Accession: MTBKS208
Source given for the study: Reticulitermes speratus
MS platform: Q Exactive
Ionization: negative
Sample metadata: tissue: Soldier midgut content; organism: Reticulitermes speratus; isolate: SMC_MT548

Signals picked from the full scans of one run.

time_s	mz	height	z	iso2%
1199	440.791	1.8e4	-	-
1199	226.927	1.6e4	-	-
1199	294.914	1.4e4	-	-
1200	518.831	1.4e4	-	-
1202	550.798	2.6e4	-	-
1202	356.922	1.9e4	-	-
1204	354.957	1.9e4	-	-
1204	547.153	1.2e4	-	-
1205	292.958	1.5e4	-	-
1205	533.806	1.5e4	-	-
1207	283.929	1.5e4	-	-
1207	230.986	1.5e4	-	-
1207	357.061	1.3e4	-	-
1207	248.917	1.3e4	-	-
1209	447.923	1.5e4	-	-
1209	435.893	1.5e4	-	-
1209	369.921	1.4e4	-	-
1209	660.708	1.2e4	-	-
1210	434.164	1.4e4	-	-
1214	384.883	1.9e4	-	-
1214	492.805	1.7e4	-	-
1214	291.874	1.4e4	-	-
1215	534.319	1.8e4	-	-
1216	427.857	1.9e4	-	-
1216	457.119	1.4e4	-	-
1216	393.841	1.3e4	-	-
1218	391.872	1.5e4	-	-
1218	273.893	1.3e4	-	-
1218	363.904	1.3e4	-	-
1220	358.921	2.7e4	-	-
1220	290.934	1.3e4	-	-
1220	531.137	1.3e4	-	-
1222	464.313	2.3e4	-	-
1222	431.891	1.3e4	-	-
1222	468.896	1.2e4	-	-
1225	660.708	1.7e4	-	-
1225	572.789	1.7e4	-	-
1225	494.825	1.3e4	-	-
1225	340.916	1.2e4	-	-
1225	295.043	1.2e4	-	-
1227	475.848	1.9e4	-	-
1227	350.913	1.5e4	-	-
1227	424.867	1.5e4	-	-
1227	566.772	1.3e4	-	-
1228	275.906	3.0e4	-	-
1228	600.327	2.2e4	-	-
1228	453.821	1.6e4	-	-
1230	458.860	2.1e4	-	-
1230	520.776	1.8e4	-	-
1230	489.827	1.8e4	-	-
1230	443.864	1.7e4	-	-
1230	442.882	1.6e4	-	-
1230	300.902	1.4e4	-	-
1232	435.893	1.3e4	-	-
1232	271.971	1.2e4	-	-
1233	374.846	1.8e4	-	-
1233	398.886	1.3e4	-	-
1233	298.246	1.3e4	-	-
1235	703.261	2.1e4	-	-
1235	322.913	1.4e4	-	-
1235	475.207	1.3e4	-	-
1237	550.797	1.9e4	-	-
1238	586.820	1.4e4	-	-
1240	434.871	1.6e4	-	-
1240	393.830	1.4e4	-	-
1242	533.806	1.5e4	-	-
1242	384.054	1.4e4	-	-
1242	426.838	1.3e4	-	-
1242	237.930	1.3e4	-	-
1244	420.891	1.5e4	-	-
1244	342.824	1.4e4	-	-
1244	340.907	1.3e4	-	-
1246	469.865	1.4e4	-	-
1246	241.946	1.4e4	-	-
1246	294.914	1.3e4	-	-
1248	437.846	1.7e4	-	-
1249	466.389	2.3e4	-	-
1249	370.931	1.5e4	-	-
1249	445.831	1.4e4	-	-
1249	492.804	1.4e4	-	-
1249	508.779	1.4e4	-	-
1249	469.780	1.3e4	-	-
1249	412.852	1.2e4	-	-
1251	474.834	1.7e4	-	-
1251	380.899	1.5e4	-	-
1251	242.176	1.4e4	-	-
1251	440.791	1.3e4	-	-
1253	475.810	1.7e4	-	-
1254	722.460	2.1e4	-	-
1254	553.458	1.4e4	-	-
1256	257.993	1.4e4	-	-
1258	354.861	1.4e4	-	-
1258	444.909	1.3e4	-	-
1259	337.952	1.3e4	-	-
1261	409.867	1.7e4	-	-
1261	484.869	1.3e4	-	-
1263	272.959	1.2e4	-	-
1264	511.791	1.6e4	-	-
1264	377.866	1.2e4	-	-
1268	488.878	1.5e4	-	-
